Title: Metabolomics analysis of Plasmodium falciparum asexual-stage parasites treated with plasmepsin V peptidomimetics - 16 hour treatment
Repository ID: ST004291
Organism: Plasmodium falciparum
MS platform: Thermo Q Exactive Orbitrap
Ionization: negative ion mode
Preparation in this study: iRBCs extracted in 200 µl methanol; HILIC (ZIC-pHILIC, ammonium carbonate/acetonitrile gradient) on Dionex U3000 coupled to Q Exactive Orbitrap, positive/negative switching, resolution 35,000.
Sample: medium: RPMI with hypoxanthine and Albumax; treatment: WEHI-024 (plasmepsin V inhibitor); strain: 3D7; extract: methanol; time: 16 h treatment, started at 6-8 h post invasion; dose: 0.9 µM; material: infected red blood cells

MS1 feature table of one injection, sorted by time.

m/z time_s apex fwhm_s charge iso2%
599.834 534 7.1e4 8 - -
417.974 534 6.4e4 5 - -
557.844 534 6.3e4 9 - -
800.772 535 9.0e4 14 - -
826.731 535 9.0e4 10 - -
694.808 535 8.4e4 12 - -
633.297 535 7.7e4 16 - -
738.114 535 7.2e4 6 - -
403.089 535 6.7e4 10 - -
130.087 535 6.4e4 7 - -
526.832 536 1.9e5 26 - -
381.107 536 1.4e5 8 - -
100.993 536 9.0e4 5 - -
100.979 537 1.1e5 10 - -
878.212 537 8.4e4 7 - -
184.951 537 5.6e4 7 - -
188.967 538 1.9e5 11 - -
613.300 538 1.2e5 16 - -
100.998 538 1.1e5 6 - -
944.024 538 1.1e5 10 - -
130.051 538 9.7e4 10 - -
228.901 538 8.3e4 9 - -
939.707 538 7.3e4 21 - -
727.781 538 6.8e4 20 - -
188.911 539 1.9e5 9 - -
188.973 539 1.6e5 11 - -
228.894 539 1.5e5 12 - -
122.977 539 1.3e5 15 - -
100.999 539 8.3e4 10 - -
206.970 539 7.6e4 12 - -
294.849 539 7.2e4 10 - -
284.268 539 6.7e4 24 - -
767.417 540 1.6e5 36 - -
122.985 540 1.1e5 11 - -
772.247 540 1.1e5 14 - -
179.560 540 9.2e4 13 - -
164.964 540 7.6e4 15 - -
274.926 540 6.5e4 10 - -
1142.617 542 1.1e5 27 - -
811.761 542 9.0e4 6 - -
705.799 542 8.8e4 13 - -
802.742 543 2.9e5 115 - -
110.976 543 9.0e4 11 - -
171.033 543 8.3e4 7 - -
206.988 543 6.6e4 9 - -
188.907 544 2.0e5 11 - -
950.692 544 1.7e5 31 - -
122.952 544 1.6e5 16 - -
228.889 544 1.5e5 9 - -
188.962 544 1.4e5 18 - -
122.981 544 1.3e5 5 - -
100.973 544 1.3e5 7 - -
100.979 544 1.1e5 8 - -
134.047 544 1.1e5 12 - -
144.955 544 8.0e4 15 - -
206.913 544 7.9e4 13 - -
184.938 544 7.5e4 14 - -
362.107 544 5.4e4 13 - -
1003.671 545 1.0e5 8 - -
343.072 546 1.4e5 16 1 -
738.114 546 1.1e5 8 - -
633.298 546 9.5e4 10 - -
515.850 547 1.1e5 9 - -
864.728 547 7.7e4 7 - -
557.295 547 6.3e4 7 - -
845.229 547 5.9e4 6 - -
102.990 548 1.4e5 27 - -
719.263 549 1.1e5 4 - -
228.913 549 1.0e5 29 - -
917.726 549 5.8e4 6 - -
822.754 550 9.7e4 8 - -
560.317 550 9.4e4 16 - -
643.798 550 1.4e5 16 - -
100.974 550 1.1e5 18 - -
122.982 550 9.9e4 6 - -
984.177 550 7.7e4 8 - -
666.281 551 9.5e4 6 - -
100.997 551 9.1e4 6 - -
792.245 551 7.8e4 12 - -
105.936 551 7.7e4 12 - -
749.764 552 1.4e5 14 - -
610.826 552 1.1e5 5 - -
181.051 552 1.0e5 10 - -
886.726 552 9.6e4 25 - -
170.997 552 8.3e4 9 - -
648.120 552 8.2e4 7 - -
1071.978 552 7.2e4 10 - -
906.737 552 7.0e4 8 - -
772.747 552 6.4e4 8 - -
702.791 552 6.1e4 16 - -
301.141 553 1.5e5 11 - -
898.209 553 7.5e4 7 - -
188.911 554 1.1e5 7 - -
188.973 554 9.9e4 7 - -
652.817 554 8.4e4 13 - -
228.976 554 7.5e4 7 - -
495.841 554 7.3e4 6 - -
100.999 554 6.1e4 15 - -
599.832 554 6.0e4 15 - -
212.075 554 5.2e4 21 - -
758.779 555 8.0e4 7 - -
844.728 556 3.2e5 94 - -
683.441 556 2.7e5 20 - -
983.675 556 2.0e5 41 - -
526.832 556 1.8e5 25 - -
186.972 556 1.5e5 84 - -
746.756 556 1.2e5 6 - -
188.916 556 1.1e5 27 - -
666.780 556 9.7e4 6 - -
199.170 556 8.9e4 9 - -
122.950 556 7.9e4 10 - -
339.200 556 7.4e4 9 - -
878.211 556 7.3e4 8 - -
122.959 557 1.1e5 23 - -
377.983 557 9.3e4 8 - -
122.953 557 9.2e4 9 - -
228.894 557 8.7e4 8 - -
747.790 557 8.4e4 7 - -
504.860 557 7.9e4 8 - -
739.762 557 7.0e4 15 - -
727.781 558 9.8e4 7 - -
833.744 558 8.8e4 19 - -
228.901 558 7.4e4 25 - -
811.762 558 6.9e4 21 - -
122.000 559 7.4e4 6 - -
866.717 560 1.5e5 8 - -
188.967 560 1.4e5 9 - -
122.982 560 1.1e5 5 - -
228.969 560 9.9e4 10 - -
294.179 560 7.7e4 12 - -
966.015 560 6.9e4 11 - -
548.825 560 6.0e4 14 - -
122.977 561 1.2e5 7 - -
125.900 561 1.2e5 14 - -
817.397 561 1.0e5 5 - -
557.843 561 7.5e4 8 - -
524.869 562 9.6e4 12 - -
580.815 562 6.8e4 8 - -
762.485 562 5.8e4 43 - -
1120.632 562 5.7e4 14 - -
269.928 562 5.4e4 15 - -
772.248 563 6.8e4 8 - -
928.721 563 6.5e4 12 - -
754.419 564 6.4e4 9 - -
227.202 564 5.8e4 32 - -
537.832 566 1.1e5 24 - -
290.029 566 1.1e5 21 - -
289.141 566 1.1e5 14 - -
222.915 566 8.0e4 8 - -
580.315 566 7.8e4 23 - -
822.756 566 7.5e4 8 - -
724.774 566 7.0e4 9 - -
792.244 566 6.6e4 9 - -
666.780 566 5.9e4 9 - -
341.183 567 6.3e4 8 - -
122.958 568 1.1e5 25 - -
267.066 568 1.1e5 11 - -
1089.636 568 9.5e4 17 - -
1003.671 568 9.3e4 24 - -
738.114 568 7.4e4 9 - -
160.062 568 7.4e4 9 - -
845.231 568 7.3e4 10 - -
1142.618 568 1.1e5 9 - -
864.734 568 9.3e4 8 - -
813.735 569 9.2e4 8 - -
163.964 569 7.7e4 12 - -
716.791 569 6.4e4 9 - -
294.938 569 6.0e4 5 - -
420.877 570 7.2e4 12 - -
1056.652 571 7.3e4 11 - -
613.156 571 6.6e4 7 - -
633.297 571 5.4e4 7 - -
919.700 571 5.3e4 9 - -
188.911 573 1.1e5 11 - -
122.984 573 9.2e4 5 - -
228.893 573 8.2e4 9 - -
237.051 574 6.1e4 6 - -
250.037 576 1.5e5 98 - -
217.083 576 1.0e5 9 - -
535.288 576 7.3e4 8 - -
758.772 577 6.6e4 13 - -
377.136 578 1.7e5 13 1 -
742.839 578 5.8e4 14 - -
204.913 578 5.7e4 12 - -
235.170 578 5.6e4 30 - -
652.790 579 1.4e5 18 - -
188.906 579 7.1e4 15 - -
569.165 580 7.0e4 24 - -
521.957 580 6.6e4 13 - -
96.970 580 5.9e4 15 - -
720.846 580 5.7e4 15 - -
204.064 581 3.0e5 16 - -
248.054 581 2.5e5 14 - -
206.047 581 1.9e5 78 - -
753.831 581 9.7e4 12 - -
188.968 581 7.8e4 12 - -
237.059 581 7.7e4 8 - -
415.993 582 8.0e4 9 - -
150.056 582 7.5e4 10 - -
272.019 582 7.0e4 23 - -
